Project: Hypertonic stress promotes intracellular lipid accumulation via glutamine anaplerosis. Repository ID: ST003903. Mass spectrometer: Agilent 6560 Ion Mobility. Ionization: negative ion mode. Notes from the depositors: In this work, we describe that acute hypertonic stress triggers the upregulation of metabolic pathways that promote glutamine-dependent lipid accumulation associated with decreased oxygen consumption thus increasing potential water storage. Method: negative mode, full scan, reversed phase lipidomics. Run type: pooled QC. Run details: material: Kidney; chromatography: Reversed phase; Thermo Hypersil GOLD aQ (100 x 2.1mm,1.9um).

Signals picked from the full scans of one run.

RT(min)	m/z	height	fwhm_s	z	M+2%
14.39	770.5695	3.4e5	21	1	-
14.39	780.5888	1.6e5	15	1	-
14.39	1617.2468	3.9e4	13	1	58
14.39	761.7014	2.5e4	41	1	-
14.40	803.6277	7.7e5	11	1	14
14.40	1643.2623	3.3e4	11	1	58
14.42	858.6224	1.1e6	25	1	15
14.42	855.6586	4.9e5	13	1	17
14.44	829.6429	5.1e5	14	1	16
14.44	742.5723	3.5e4	16	1	-
14.49	796.5850	2.7e5	8	1	16
14.49	733.7037	3.4e4	16	1	-
14.49	926.6085	3.1e4	23	1	-
14.50	868.6421	1.1e5	36	-	-
14.52	842.6268	4.0e5	15	1	-
14.52	884.6368	1.5e5	26	1	18
14.55	1219.8019	8.6e4	8	1	31
14.55	1147.7810	3.0e4	8	1	-
14.55	1173.7963	2.7e4	9	1	-
14.57	1193.7865	9.4e4	8	1	30
14.57	758.5700	7.2e4	9	1	16
14.57	802.5611	3.0e4	40	-	-
14.60	1516.1656	2.8e4	9	1	56
14.62	728.5597	1.9e6	9	1	-
14.62	796.5462	6.5e4	7	-	-
14.63	768.5861	2.7e4	20	1	-
14.65	869.6468	5.8e4	37	-	-
14.67	749.7017	5.4e4	16	1	20
14.68	754.5753	9.5e5	12	1	-
14.68	890.6382	1.1e5	6	1	29
14.70	1466.9080	6.1e5	9	1	38
14.70	638.5726	5.5e5	7	1	11
14.70	690.6037	4.0e5	7	1	13
14.70	822.5720	3.6e4	11	1	-
14.72	664.5882	4.1e5	9	1	12
14.72	704.5590	6.1e4	8	1	18
14.72	165.0190	3.3e4	26	-	-
14.75	730.5750	1.1e6	11	1	12
14.75	798.5646	4.5e4	8	1	-
14.77	745.7061	4.3e4	10	1	-
14.80	756.5900	6.8e5	13	1	12
14.80	789.6070	1.6e5	7	-	-
14.80	675.6650	1.4e5	11	1	-
14.82	782.6051	1.6e5	20	1	14
14.82	822.5931	3.6e4	8	1	-
14.82	824.5788	2.9e4	11	1	-
14.83	815.6238	1.5e5	10	-	-
14.83	846.6224	1.4e5	12	1	33
14.85	780.5904	2.7e5	19	1	-
14.85	872.6372	5.2e4	16	1	18
14.87	843.6535	2.5e5	14	-	-
14.87	894.6577	2.9e4	14	1	-
14.88	841.6358	3.5e4	10	-	-
14.92	637.5874	4.8e4	8	1	-
14.92	840.5775	2.5e4	15	1	-
14.93	772.5854	3.7e5	9	1	14
14.93	854.6717	3.5e5	9	1	20
14.93	824.6147	6.2e4	11	1	17
14.93	777.7307	3.6e4	10	1	25
14.93	677.6702	2.8e4	17	1	-
14.95	828.6562	4.6e5	7	1	20
14.95	798.6011	4.3e5	11	1	14
14.95	816.6127	4.0e5	16	1	-
14.95	705.6755	1.6e5	9	1	16
14.95	763.7157	4.0e4	18	1	26
14.98	742.5742	3.8e4	12	1	-
15.00	710.6295	4.4e4	7	1	-
15.00	768.5898	4.2e4	11	1	-
15.00	803.7473	3.0e4	30	1	-
15.02	684.6137	2.7e4	7	1	-
15.02	689.6796	2.7e4	10	1	-
15.03	678.6039	8.0e4	10	1	13
15.03	645.5608	3.8e4	6	1	-
15.05	652.5879	5.9e4	7	1	-
15.07	744.5835	3.4e4	10	1	-
15.12	818.6276	2.4e6	12	1	13
15.12	792.6118	6.9e5	12	1	14
15.12	1592.2526	3.9e4	9	1	48
15.15	844.6436	8.2e5	14	1	15
15.15	870.6583	1.1e5	26	1	-
15.15	719.6900	3.4e4	10	1	25
15.15	650.6094	2.7e4	8	1	-
15.18	1631.2999	7.6e4	10	1	55
15.18	1657.3158	2.7e4	10	1	64
15.20	857.6749	3.8e6	14	1	15
15.20	860.6402	6.5e5	14	1	16
15.20	886.6526	3.4e5	16	1	18
15.20	925.6613	1.1e5	18	1	18
15.20	1670.3470	6.2e4	10	1	60
15.20	912.6647	4.8e4	23	1	19
15.20	1605.2843	4.5e4	10	1	55
15.22	1673.3198	3.4e4	10	1	56
15.22	797.6515	2.8e4	15	-	-
15.23	1221.8180	1.0e5	8	1	30
15.23	835.6219	3.0e4	21	-	-
15.23	1175.8124	2.8e4	8	1	-
15.25	831.6594	2.5e6	12	1	14
15.25	1644.3313	7.8e4	10	1	54
15.25	1618.3121	3.1e4	9	1	56
15.25	775.7504	2.7e4	13	1	-
15.27	899.6457	8.0e4	15	1	17
15.28	842.6690	3.3e4	7	-	-
15.30	808.6210	3.7e4	12	1	-
15.30	883.6897	2.9e4	20	1	-
15.31	756.5912	1.1e6	8	1	-
15.31	782.6063	4.6e5	9	1	-
15.31	1569.2630	4.2e4	8	1	58
15.31	1543.2459	2.8e4	8	1	-
15.33	824.5823	3.5e4	9	1	-
15.35	692.6199	2.3e6	8	1	11
15.35	646.6136	4.7e4	8	1	-
15.35	1163.7482	2.6e4	36	1	-
15.36	165.0190	3.3e4	18	-	-
15.38	666.6042	2.2e6	6	1	11
15.38	620.5980	5.0e4	7	1	-
15.38	791.7486	4.2e4	18	1	24
15.40	683.5937	2.5e4	7	1	-
15.41	784.6211	3.3e5	11	1	14
15.41	817.6382	9.9e4	7	-	-
15.41	732.5903	4.8e4	8	1	71
15.41	1018.7394	2.8e4	7	1	-
15.43	758.6063	7.9e5	9	1	15
15.45	843.6554	1.4e5	8	-	-
15.45	787.7529	3.0e4	10	1	-
15.46	850.6321	4.2e4	7	1	-
15.53	717.7119	1.0e5	10	1	20
15.55	826.6317	2.0e5	9	1	14
15.58	856.6879	7.5e5	7	-	-
15.58	800.6167	3.8e5	12	1	15
15.58	924.6740	3.7e4	7	-	-
15.58	810.6806	3.2e4	7	1	-
15.60	805.7596	2.6e4	32	1	-
15.63	747.7221	8.0e4	9	1	21
15.65	860.6867	5.1e4	15	-	-
15.66	712.6448	5.2e4	6	1	-
15.66	984.7402	2.7e4	9	1	-
15.70	680.6193	1.8e5	6	1	12
15.71	834.6669	2.8e4	13	-	-
15.73	871.6837	5.8e4	22	-	-
15.76	678.6400	3.6e4	7	1	-
15.76	845.7933	2.7e4	23	1	-
15.80	845.6732	3.3e5	16	-	-
15.80	1009.7461	2.6e4	11	1	-
15.90	810.6371	5.1e4	9	1	-
15.90	986.7561	3.7e4	10	1	-
15.91	784.6220	2.9e5	8	1	-
15.93	960.7416	5.7e4	6	1	24
15.93	720.6508	3.5e4	11	1	-
15.98	694.6356	3.1e6	7	1	11
15.98	112.9853	1.3e5	172	-	-
15.98	648.6296	5.3e4	7	1	-
15.98	762.6220	5.2e4	7	1	-
15.98	684.6058	4.1e4	6	1	39
15.98	711.6246	4.1e4	6	1	-
16.00	833.7953	3.0e4	18	1	-
16.01	812.6515	2.5e4	10	1	-
16.03	786.6370	1.8e5	9	1	15
16.05	885.7059	7.9e4	17	1	19
16.05	898.6890	3.5e4	14	1	-
16.06	872.6744	3.1e5	15	1	17
16.06	914.6826	1.6e5	13	1	17
16.09	846.6598	7.4e5	18	1	15
16.09	888.6690	1.7e5	21	1	18
16.11	859.6909	3.0e6	18	1	15
16.11	927.6773	1.3e5	20	1	17
16.11	1674.3784	4.6e4	13	1	61
16.11	1004.7673	3.5e4	7	1	-
16.11	1661.3488	2.7e4	13	1	60
16.14	759.7590	7.9e4	10	1	22
16.18	828.6480	2.1e5	8	1	16
16.21	820.6426	1.0e5	26	1	-
16.21	789.7689	5.1e4	10	1	23
16.21	1011.7621	3.1e4	9	1	31
16.21	1037.7780	2.7e4	11	1	-
16.29	954.7519	5.7e4	7	1	20
16.29	980.7672	2.8e4	11	1	-
16.39	988.7725	3.0e4	10	1	-
16.51	722.6662	2.5e4	7	1	-
16.59	938.7570	5.8e4	8	1	-
16.61	1039.7930	2.9e4	9	1	-
16.68	801.8053	4.4e4	13	1	-
16.74	982.7830	1.3e5	7	1	24
16.76	831.8152	3.0e4	12	1	-
17.21	843.8518	2.7e4	22	1	-
17.22	1371.9297	6.7e4	17	1	39
17.24	1397.9451	6.1e4	18	1	-
17.24	916.6992	5.4e4	25	1	-
17.24	900.7041	2.6e4	30	1	-
17.26	1423.9598	3.3e4	32	1	-
17.31	874.6893	8.6e4	34	1	17
17.34	593.4085	3.6e4	214	-	-
17.65	1425.9771	1.3e5	22	1	-
17.65	473.2816	3.9e4	27	-	-
17.67	1399.9617	2.1e5	22	1	38
17.67	1451.9916	3.9e4	27	1	-
17.77	1373.9450	3.6e4	22	1	-
17.90	248.9726	1.9e5	374	-	-
18.04	113.0606	2.8e4	510	-	-
18.14	473.2814	4.0e4	226	-	-
18.17	1454.0079	5.6e4	24	-	-
